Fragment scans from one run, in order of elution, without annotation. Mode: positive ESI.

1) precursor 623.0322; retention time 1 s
m_z: [287.9508, 289.9442, 291.9390, 331.9545, 351.9633, 353.9559, 373.9650, 393.9723, 413.9770, 415.9737, 455.9868, 475.9933, 477.9899, 540.0055, 541.0103, 558.0164, 559.0192, 623.0308]
intensity: [4, 7, 4, 6, 6, 4, 5, 18, 14, 12, 17, 17, 31, 77, 8, 29, 5, 100]

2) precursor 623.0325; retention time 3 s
m_z: [269.9378, 289.9445, 291.9418, 331.9549, 351.9622, 353.9576, 373.9628, 393.9717, 413.9770, 415.9683, 455.9867, 457.9769, 475.9940, 477.9888, 478.9924, 540.0054, 541.0092, 558.0204, 623.0320]
intensity: [5, 6, 5, 11, 7, 6, 4, 20, 10, 10, 15, 5, 22, 37, 4, 97, 12, 34, 100]

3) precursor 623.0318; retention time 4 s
m_z: [125.9921, 289.9425, 291.9383, 331.9546, 351.9622, 353.9538, 393.9710, 413.9786, 415.9739, 455.9879, 475.9931, 477.9901, 478.9902, 540.0073, 541.0077, 558.0178, 623.0320]
intensity: [4, 4, 3, 6, 7, 4, 13, 11, 10, 12, 14, 30, 5, 70, 10, 28, 100]

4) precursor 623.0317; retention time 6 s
m_z: [125.9913, 269.9363, 289.9408, 329.9610, 331.9521, 351.9589, 353.9553, 393.9702, 395.9656, 413.9784, 415.9731, 455.9905, 457.9849, 475.9954, 477.9900, 478.9885, 540.0074, 541.0084, 558.0153, 623.0327]
intensity: [6, 5, 4, 4, 11, 9, 4, 23, 4, 12, 11, 17, 4, 20, 36, 5, 96, 13, 34, 100]

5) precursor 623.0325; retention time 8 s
m_z: [289.9464, 290.9275, 309.9558, 331.9538, 351.9629, 352.9474, 353.9597, 393.9702, 413.9792, 415.9753, 455.9877, 457.9839, 475.9921, 477.9876, 478.9902, 540.0079, 541.0105, 558.0154, 623.0320]
intensity: [7, 4, 4, 8, 5, 4, 5, 16, 11, 10, 11, 6, 18, 32, 4, 79, 9, 27, 100]

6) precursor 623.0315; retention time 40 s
m_z: [269.9392, 289.9448, 331.9541, 351.9592, 352.9424, 393.9714, 395.9682, 413.9763, 415.9709, 455.9875, 457.9873, 475.9941, 477.9901, 540.0063, 541.0090, 558.0152, 559.0180, 623.0319]
intensity: [4, 5, 8, 7, 4, 21, 4, 13, 12, 18, 6, 24, 29, 77, 10, 27, 5, 100]

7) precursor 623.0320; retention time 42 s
m_z: [289.9448, 291.9399, 331.9537, 333.9481, 351.9608, 353.9572, 373.9638, 393.9705, 413.9797, 415.9757, 416.9644, 455.9875, 457.9783, 475.9947, 477.9906, 478.9911, 540.0060, 541.0042, 558.0183, 559.0187, 623.0319]
intensity: [5, 5, 10, 5, 8, 4, 5, 18, 12, 11, 4, 16, 5, 22, 35, 5, 85, 8, 26, 4, 100]

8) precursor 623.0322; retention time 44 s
m_z: [289.9440, 290.9272, 331.9537, 351.9636, 393.9703, 413.9783, 415.9702, 455.9884, 456.9880, 457.9859, 475.9932, 477.9885, 478.9918, 540.0067, 541.0076, 558.0176, 623.0317]
intensity: [8, 5, 10, 6, 16, 11, 8, 13, 4, 6, 19, 28, 4, 82, 10, 29, 100]

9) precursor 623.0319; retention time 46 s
m_z: [269.9392, 331.9538, 351.9591, 352.9506, 353.9575, 393.9709, 413.9759, 415.9734, 455.9838, 457.9844, 475.9908, 477.9895, 478.9906, 540.0059, 541.0094, 558.0141, 559.0212, 623.0328]
intensity: [5, 8, 9, 4, 4, 20, 10, 9, 13, 5, 22, 40, 4, 89, 11, 28, 5, 100]

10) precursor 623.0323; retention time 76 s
m_z: [289.9417, 331.9540, 351.9617, 353.9562, 393.9707, 413.9779, 415.9730, 455.9871, 457.9804, 475.9917, 477.9893, 540.0073, 541.0078, 558.0148, 623.0314]
intensity: [5, 6, 8, 7, 19, 10, 12, 12, 4, 19, 27, 89, 9, 30, 100]

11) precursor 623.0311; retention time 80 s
m_z: [269.9384, 287.9474, 289.9478, 290.9293, 291.9418, 331.9561, 351.9596, 393.9719, 413.9777, 415.9733, 455.9876, 457.9834, 475.9939, 477.9893, 478.9795, 540.0055, 541.0071, 558.0158, 623.0323]
intensity: [4, 4, 6, 4, 3, 7, 6, 19, 12, 13, 17, 6, 17, 27, 4, 75, 8, 29, 100]

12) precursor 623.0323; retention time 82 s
m_z: [289.9439, 311.9483, 331.9556, 351.9613, 393.9711, 413.9762, 415.9761, 455.9891, 457.9820, 475.9948, 477.9896, 540.0080, 541.0046, 558.0161, 623.0325]
intensity: [5, 4, 7, 7, 15, 11, 10, 13, 5, 16, 33, 83, 8, 29, 100]

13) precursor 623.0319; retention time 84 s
m_z: [125.9927, 269.9367, 289.9424, 331.9557, 351.9588, 373.9611, 393.9717, 413.9784, 415.9739, 455.9864, 457.9880, 475.9910, 477.9905, 540.0065, 541.0109, 558.0206, 559.0203, 623.0336]
intensity: [3, 3, 4, 8, 6, 3, 16, 12, 13, 12, 4, 19, 34, 81, 8, 29, 4, 100]

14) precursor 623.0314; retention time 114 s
m_z: [289.9412, 329.9584, 331.9539, 351.9571, 393.9714, 413.9773, 415.9751, 455.9885, 457.9832, 475.9927, 477.9894, 478.9732, 540.0051, 541.0112, 558.0155, 559.0184, 623.0319]
intensity: [5, 4, 9, 5, 17, 11, 11, 14, 5, 13, 32, 4, 79, 9, 25, 4, 100]

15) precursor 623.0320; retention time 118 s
m_z: [290.9296, 311.9496, 329.9585, 331.9548, 351.9598, 393.9721, 413.9766, 415.9757, 455.9876, 457.9846, 475.9956, 477.9894, 540.0068, 541.0097, 558.0167, 623.0339]
intensity: [4, 4, 7, 10, 8, 22, 13, 9, 21, 7, 15, 40, 91, 16, 30, 100]

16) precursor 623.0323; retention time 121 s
m_z: [289.9438, 290.9316, 331.9517, 351.9610, 353.9529, 393.9707, 413.9771, 415.9702, 455.9870, 457.9854, 475.9925, 477.9905, 540.0072, 541.0084, 558.0138, 559.0224, 623.0308]
intensity: [6, 5, 8, 8, 6, 22, 21, 13, 19, 6, 20, 44, 99, 12, 35, 5, 100]

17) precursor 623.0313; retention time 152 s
m_z: [289.9428, 290.9283, 292.9221, 331.9546, 351.9611, 353.9549, 391.9731, 393.9696, 395.9659, 413.9785, 415.9752, 455.9867, 457.9860, 475.9926, 476.9961, 477.9897, 478.9831, 540.0052, 541.0081, 558.0165, 623.0305]
intensity: [4, 5, 4, 10, 6, 5, 4, 17, 4, 8, 9, 10, 5, 13, 3, 27, 5, 80, 11, 25, 100]

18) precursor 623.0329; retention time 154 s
m_z: [289.9434, 291.9432, 331.9531, 333.9497, 351.9560, 354.9355, 393.9716, 413.9754, 415.9738, 455.9871, 457.9823, 475.9937, 477.9895, 540.0074, 541.0121, 558.0148, 623.0320]
intensity: [6, 4, 6, 4, 5, 4, 17, 10, 10, 12, 5, 14, 29, 87, 9, 25, 100]

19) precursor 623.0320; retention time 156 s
m_z: [274.9301, 289.9453, 290.9269, 331.9544, 351.9631, 353.9556, 373.9676, 393.9705, 413.9780, 415.9760, 455.9918, 457.9861, 475.9901, 477.9910, 478.9872, 540.0062, 541.0082, 558.0163, 623.0321]
intensity: [4, 5, 4, 5, 7, 4, 4, 17, 15, 9, 12, 4, 14, 26, 4, 68, 7, 25, 100]

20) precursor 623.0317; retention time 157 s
m_z: [269.9359, 287.9516, 290.9287, 291.9407, 331.9550, 351.9612, 393.9696, 413.9755, 415.9733, 416.9615, 455.9873, 475.9939, 477.9911, 540.0057, 541.0101, 558.0174, 623.0324]
intensity: [4, 5, 7, 5, 12, 8, 18, 12, 13, 4, 12, 23, 31, 96, 9, 27, 100]

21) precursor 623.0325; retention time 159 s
m_z: [289.9455, 331.9554, 333.9529, 349.9632, 351.9633, 393.9722, 413.9775, 415.9746, 455.9891, 457.9844, 475.9948, 477.9896, 540.0076, 541.0137, 558.0172, 623.0309]
intensity: [6, 8, 4, 5, 7, 21, 10, 11, 13, 5, 16, 27, 77, 7, 26, 100]

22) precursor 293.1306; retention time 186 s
m_z: [123.0810, 136.0608, 137.0579, 145.0535, 236.0565, 237.0595, 237.1104, 293.1272]
intensity: [5, 3, 2, 3, 100, 12, 4, 54]

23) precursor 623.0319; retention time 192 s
m_z: [289.9399, 291.9387, 329.9584, 331.9557, 351.9580, 393.9723, 413.9776, 415.9742, 455.9865, 457.9839, 475.9912, 477.9883, 540.0068, 541.0089, 558.0172, 559.0219, 623.0328]
intensity: [5, 4, 5, 8, 4, 16, 11, 8, 15, 6, 11, 29, 75, 10, 30, 5, 100]

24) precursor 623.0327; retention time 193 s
m_z: [204.9740, 287.9443, 289.9432, 329.9586, 331.9558, 351.9598, 353.9550, 373.9659, 393.9735, 413.9823, 415.9710, 455.9861, 475.9933, 477.9904, 540.0072, 541.0113, 558.0184, 559.0192, 623.0301]
intensity: [4, 6, 8, 4, 9, 8, 6, 6, 14, 9, 5, 12, 20, 34, 84, 14, 21, 6, 100]

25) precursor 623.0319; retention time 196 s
m_z: [269.9382, 289.9390, 331.9533, 333.9489, 351.9618, 353.9579, 373.9635, 393.9717, 413.9763, 415.9734, 455.9876, 457.9792, 475.9934, 477.9888, 478.9864, 540.0073, 541.0116, 558.0190, 559.0157, 623.0336]
intensity: [5, 5, 9, 4, 5, 5, 4, 16, 12, 11, 13, 4, 17, 33, 4, 86, 8, 28, 4, 100]

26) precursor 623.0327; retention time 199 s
m_z: [289.9438, 290.9288, 329.9582, 331.9556, 351.9610, 373.9655, 391.9733, 393.9713, 395.9691, 413.9775, 415.9770, 455.9862, 475.9929, 477.9918, 478.9805, 540.0068, 541.0089, 558.0127, 623.0319]
intensity: [4, 4, 4, 7, 6, 4, 4, 15, 4, 12, 9, 12, 18, 26, 4, 81, 7, 24, 100]

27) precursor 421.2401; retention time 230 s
m_z: [95.0513, 99.0440, 109.0667, 123.0429, 123.0799, 137.0605, 139.0738, 141.0935, 163.0681, 165.0572, 177.0897, 178.0896, 179.0697, 181.0862, 189.0452, 203.1460, 205.1196, 207.1014, 209.0760, 223.0926, 235.1264, 237.1102, 249.1078, 253.1414, 283.1513, 293.1285, 305.1768, 419.2097]
intensity: [7, 6, 11, 11, 15, 8, 6, 5, 6, 9, 100, 22, 8, 8, 5, 6, 6, 39, 8, 6, 7, 7, 8, 8, 13, 5, 6, 5]

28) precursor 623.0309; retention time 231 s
m_z: [290.9308, 329.9606, 331.9508, 351.9580, 352.9432, 391.9772, 393.9739, 413.9788, 415.9739, 455.9882, 457.9835, 475.9943, 477.9905, 478.9875, 494.0013, 540.0063, 541.0087, 558.0173, 559.0225, 623.0325]
intensity: [5, 4, 9, 4, 4, 4, 11, 7, 12, 10, 4, 15, 27, 4, 4, 73, 9, 23, 4, 100]

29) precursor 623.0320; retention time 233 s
m_z: [269.9382, 289.9426, 329.9579, 331.9540, 351.9603, 393.9713, 395.9688, 413.9785, 415.9708, 455.9865, 475.9945, 477.9893, 540.0077, 541.0095, 558.0145, 559.0255, 623.0331]
intensity: [4, 6, 4, 8, 10, 22, 6, 16, 10, 19, 16, 35, 91, 7, 20, 7, 100]

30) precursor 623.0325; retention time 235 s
m_z: [290.9257, 291.9383, 331.9528, 351.9594, 353.9576, 393.9708, 413.9794, 415.9719, 455.9885, 475.9916, 477.9926, 478.9837, 540.0056, 541.0135, 558.0197, 559.0193, 623.0309]
intensity: [4, 4, 6, 6, 4, 14, 8, 12, 10, 15, 23, 4, 87, 6, 29, 4, 100]

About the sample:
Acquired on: impact HD
Preparation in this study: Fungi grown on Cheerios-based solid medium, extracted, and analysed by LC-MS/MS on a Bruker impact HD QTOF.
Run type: medium control
Medium: Cheerios-based medium
Material: fungal culture extract
Dataset: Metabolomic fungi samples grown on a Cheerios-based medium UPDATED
